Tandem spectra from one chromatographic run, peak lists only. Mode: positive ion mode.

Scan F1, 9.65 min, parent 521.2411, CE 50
56.2696 <72>
83.3711 <78>
86.2384 <76>
113.4245 <79>
123.6358 <76>
131.8126 <80>
228.4282 <73>
283.0704 <999>

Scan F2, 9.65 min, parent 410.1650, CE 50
228.4373 <191>
239.1057 <999>

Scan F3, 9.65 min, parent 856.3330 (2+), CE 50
169.6518 <124>
228.4242 <121>
239.1066 <201>
261.0880 <999>
482.2440 <127>
499.1878 <143>

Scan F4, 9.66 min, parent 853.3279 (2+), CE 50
155.5518 <51>
239.1060 <999>
277.0605 <615>
429.6310 <59>
515.1536 <131>
615.9763 <56>

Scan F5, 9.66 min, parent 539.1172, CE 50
97.0762 <46>
128.0944 <117>
270.9726 <81>
299.0053 <129>
301.0192 <999>
301.0582 <81>
539.1216 <132>

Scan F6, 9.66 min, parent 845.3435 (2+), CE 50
218.3941 <100>
228.4324 <102>
239.1060 <959>
261.0876 <999>
264.0069 <113>
325.1487 <110>
499.1823 <255>

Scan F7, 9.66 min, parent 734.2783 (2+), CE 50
228.4309 <70>
239.1059 <999>
240.3345 <70>
277.0528 <513>
295.0617 <72>
318.0802 <88>
515.1505 <552>
544.4936 <63>
761.4334 <57>
961.9082 <79>
1173.4512 <68>

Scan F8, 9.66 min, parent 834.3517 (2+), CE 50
223.5314 <62>
239.1058 <999>
616.5677 <70>

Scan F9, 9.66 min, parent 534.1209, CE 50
83.8893 <54>
296.0243 <536>
297.0224 <496>
298.0220 <999>

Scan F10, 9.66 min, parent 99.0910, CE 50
40.9117 <798>
44.9179 <881>
46.0414 <962>
48.9303 <853>
49.9518 <860>
50.9990 <859>
51.9988 <754>
54.9267 <812>
58.0653 <989>
62.9342 <814>
65.8914 <726>
65.8966 <813>
66.0293 <760>
78.0473 <978>
84.0441 <782>
99.0922 <999>

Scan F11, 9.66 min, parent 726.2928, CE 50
239.1055 <999>
261.0753 <592>
499.1710 <627>
721.4589 <311>

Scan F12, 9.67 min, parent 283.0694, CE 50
70.0653 <40>
88.0759 <47>
131.1181 <126>
152.0374 <47>
239.1060 <999>
283.0709 <34>

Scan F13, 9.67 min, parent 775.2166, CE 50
194.9514 <175>
195.0714 <151>
297.0228 <833>
298.0206 <238>
299.0193 <999>
537.1206 <333>
579.4791 <155>

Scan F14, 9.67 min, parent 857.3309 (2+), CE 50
239.1053 <320>
261.0883 <999>
321.0019 <221>
428.9209 <249>
698.9135 <244>
701.2329 <291>
1169.7574 <230>

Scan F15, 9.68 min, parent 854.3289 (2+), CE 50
172.7434 <53>
195.1475 <62>
239.1063 <999>
240.1097 <132>
241.1027 <67>
277.0605 <479>
278.0652 <96>
297.6270 <63>
414.6631 <64>
515.1567 <91>
543.8813 <61>
557.1622 <108>
616.1802 <94>
827.8714 <57>
1378.8824 <66>

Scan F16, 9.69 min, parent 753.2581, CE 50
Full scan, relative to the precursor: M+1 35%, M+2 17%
277.0616 <999>
515.1521 <71>

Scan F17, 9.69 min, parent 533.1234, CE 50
201.0173 <21>
234.9677 <25>
264.9796 <36>
293.0110 <53>
295.0257 <999>
336.0518 <56>
533.1237 <42>

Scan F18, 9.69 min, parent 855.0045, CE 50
131.1179 <230>
168.1419 <138>
239.1059 <999>
240.1109 <225>
241.1038 <168>
277.0612 <463>
279.0586 <260>
431.3752 <112>
514.4849 <119>
617.1841 <157>
768.6351 <128>

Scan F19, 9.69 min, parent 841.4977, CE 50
297.6398 <892>
437.7644 <918>
546.7118 <899>
687.0281 <999>

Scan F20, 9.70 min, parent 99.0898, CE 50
79.9096 <999>
93.2859 <790>

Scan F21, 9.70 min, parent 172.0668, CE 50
60.0566 <323>
77.0274 <999>
133.9881 <202>
154.0441 <277>

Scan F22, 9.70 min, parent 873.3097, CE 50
277.0622 <999>
278.0637 <336>
542.6420 <281>
671.9351 <319>

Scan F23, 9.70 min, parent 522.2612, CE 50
78.9006 <999>
126.9213 <981>
190.9392 <944>
235.1875 <881>

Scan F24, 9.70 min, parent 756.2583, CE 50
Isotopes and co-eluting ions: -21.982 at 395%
149.0764 <448>
277.0599 <999>
278.0653 <622>
279.0603 <688>
383.4308 <524>
651.6822 <498>

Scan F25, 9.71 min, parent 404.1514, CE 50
74.0237 <87>
94.1009 <68>
131.1186 <93>
166.0539 <154>
239.1060 <999>
346.6835 <74>

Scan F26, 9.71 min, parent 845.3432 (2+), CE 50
195.3459 <184>
239.1054 <999>
240.1080 <206>
261.0874 <850>

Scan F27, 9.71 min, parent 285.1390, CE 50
50.1085 <190>
57.5396 <196>
88.4108 <187>
239.1061 <324>
240.1080 <999>
241.1022 <970>

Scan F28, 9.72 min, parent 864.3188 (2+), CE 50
233.7786 <121>
261.0881 <999>
277.0627 <656>
293.5398 <116>
717.7972 <120>
847.6365 <136>

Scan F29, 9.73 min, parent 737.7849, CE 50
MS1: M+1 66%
157.1334 <42>
261.0878 <999>
262.0906 <60>

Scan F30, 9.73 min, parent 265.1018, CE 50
114.0722 <183>
158.0237 <49>
158.1424 <55>
247.0913 <999>

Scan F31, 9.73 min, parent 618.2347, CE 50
80.9895 <970>
198.1794 <989>
217.1829 <935>
257.1378 <999>

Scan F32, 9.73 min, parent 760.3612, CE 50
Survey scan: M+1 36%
99.9677 <198>
143.0738 <193>
239.1066 <999>
284.0692 <210>

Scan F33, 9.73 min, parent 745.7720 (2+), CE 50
164.0540 <420>
176.5325 <354>
176.8677 <381>
261.0880 <999>
544.2368 <416>

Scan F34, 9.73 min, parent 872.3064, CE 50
129.0061 <185>
191.7948 <227>
277.0609 <999>
296.7352 <208>
345.4103 <195>
380.8468 <202>
455.8452 <209>
709.9056 <228>

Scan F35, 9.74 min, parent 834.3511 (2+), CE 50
159.0274 <26>
239.1061 <999>
239.1372 <51>
240.1093 <36>
299.8652 <23>
304.5952 <24>
375.6806 <25>
576.4833 <32>
771.9764 <27>
807.6944 <26>

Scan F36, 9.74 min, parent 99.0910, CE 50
43.7521 <955>
43.9533 <963>
53.5178 <863>
86.4608 <791>
96.1648 <999>

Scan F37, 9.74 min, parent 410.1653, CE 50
51.0492 <199>
51.6279 <229>
55.6909 <226>
62.5042 <214>
169.6602 <204>
228.4281 <324>
239.1055 <999>
397.2793 <239>

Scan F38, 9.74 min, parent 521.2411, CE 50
132.7985 <387>
134.5911 <370>
283.0702 <999>

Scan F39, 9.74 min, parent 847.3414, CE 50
93.9692 <254>
94.0162 <270>
209.0958 <230>
239.1068 <999>
261.0873 <480>
413.8195 <246>
587.8578 <251>
740.2218 <269>

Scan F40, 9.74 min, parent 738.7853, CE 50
157.1335 <54>
261.0879 <999>
262.0909 <324>
263.0843 <144>

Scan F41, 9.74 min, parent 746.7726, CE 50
98.2556 <735>
187.9563 <749>
228.4187 <999>
567.8478 <834>

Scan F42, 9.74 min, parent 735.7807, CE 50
94.0478 <185>
133.0452 <234>
239.1066 <999>
240.1083 <209>
277.0540 <700>
515.1479 <527>
517.1501 <341>
629.1774 <226>

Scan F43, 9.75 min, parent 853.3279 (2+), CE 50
239.1062 <999>
240.1084 <85>
277.0609 <534>
278.0648 <48>
515.1531 <96>
584.4282 <35>
632.7484 <40>
646.7747 <37>

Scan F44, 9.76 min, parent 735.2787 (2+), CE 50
174.1940 <92>
228.4293 <119>
239.1058 <999>
240.1097 <183>
241.1026 <96>
277.0522 <623>
515.1526 <432>
516.1542 <191>
517.1477 <132>
915.3547 <127>
1435.8319 <110>

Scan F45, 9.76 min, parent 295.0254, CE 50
90.1101 <97>
104.1212 <147>
173.8765 <107>
273.9039 <91>
295.0264 <999>

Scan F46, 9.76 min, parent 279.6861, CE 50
57.9606 <548>
125.8501 <468>
183.1498 <743>
206.1523 <999>

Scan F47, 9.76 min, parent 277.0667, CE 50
103.0329 <990>
130.1265 <933>
173.2103 <887>
222.0325 <999>

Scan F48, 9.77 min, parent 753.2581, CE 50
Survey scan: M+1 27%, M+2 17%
277.0616 <999>
295.0644 <21>
515.1528 <90>

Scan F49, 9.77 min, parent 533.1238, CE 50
234.9675 <31>
264.9807 <31>
293.0100 <59>
295.0256 <999>
336.0522 <65>
533.1252 <39>

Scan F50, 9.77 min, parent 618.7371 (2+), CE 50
155.8277 <464>
194.2398 <435>
198.5475 <438>
228.4240 <526>
261.0892 <999>
322.2406 <503>
333.6087 <469>
386.7414 <503>
393.4004 <432>
399.6452 <460>
591.1687 <444>
679.0231 <543>
845.9530 <447>
866.8928 <433>
944.7540 <541>

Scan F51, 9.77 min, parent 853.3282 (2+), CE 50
239.1065 <999>
240.1092 <216>
241.1031 <91>
277.0603 <450>
279.0556 <126>
607.8575 <82>
901.8942 <82>

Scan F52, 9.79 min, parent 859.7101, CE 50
97.0290 <742>
98.8988 <891>
437.1442 <999>
464.0989 <909>

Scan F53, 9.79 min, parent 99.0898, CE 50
48.8425 <858>
50.1453 <999>
59.3723 <897>
67.7226 <961>
73.3908 <981>
80.3350 <942>

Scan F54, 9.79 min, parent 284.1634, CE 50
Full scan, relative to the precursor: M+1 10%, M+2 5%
94.1494 <318>
241.1044 <999>
279.4052 <339>

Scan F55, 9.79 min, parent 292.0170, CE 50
50.3033 <397>
57.1150 <353>
57.1185 <389>
58.2609 <356>
58.9232 <368>
94.4169 <323>
102.5108 <455>
178.4405 <411>
228.4351 <517>
233.9753 <423>
262.0076 <999>

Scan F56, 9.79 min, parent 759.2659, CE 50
165.8482 <25>
239.1063 <25>
261.0876 <105>
283.0290 <25>
283.0698 <999>
363.4490 <25>
497.1348 <21>

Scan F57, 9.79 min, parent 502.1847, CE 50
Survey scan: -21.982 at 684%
66.9445 <194>
145.9028 <185>
239.1080 <368>
246.0961 <908>
261.0875 <999>
262.0920 <641>
263.0867 <707>
264.0884 <595>
288.2524 <191>
498.3542 <208>

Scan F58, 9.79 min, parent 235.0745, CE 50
126.0786 <999>
235.0764 <918>

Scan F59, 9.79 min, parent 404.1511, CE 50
93.8339 <541>
120.3421 <569>
125.9570 <619>
164.8293 <573>
239.1075 <999>

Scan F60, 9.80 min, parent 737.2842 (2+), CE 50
157.1333 <28>
261.0879 <999>

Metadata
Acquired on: Thermo Orbitrap Exploris 240
Run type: pooled QC
Sample: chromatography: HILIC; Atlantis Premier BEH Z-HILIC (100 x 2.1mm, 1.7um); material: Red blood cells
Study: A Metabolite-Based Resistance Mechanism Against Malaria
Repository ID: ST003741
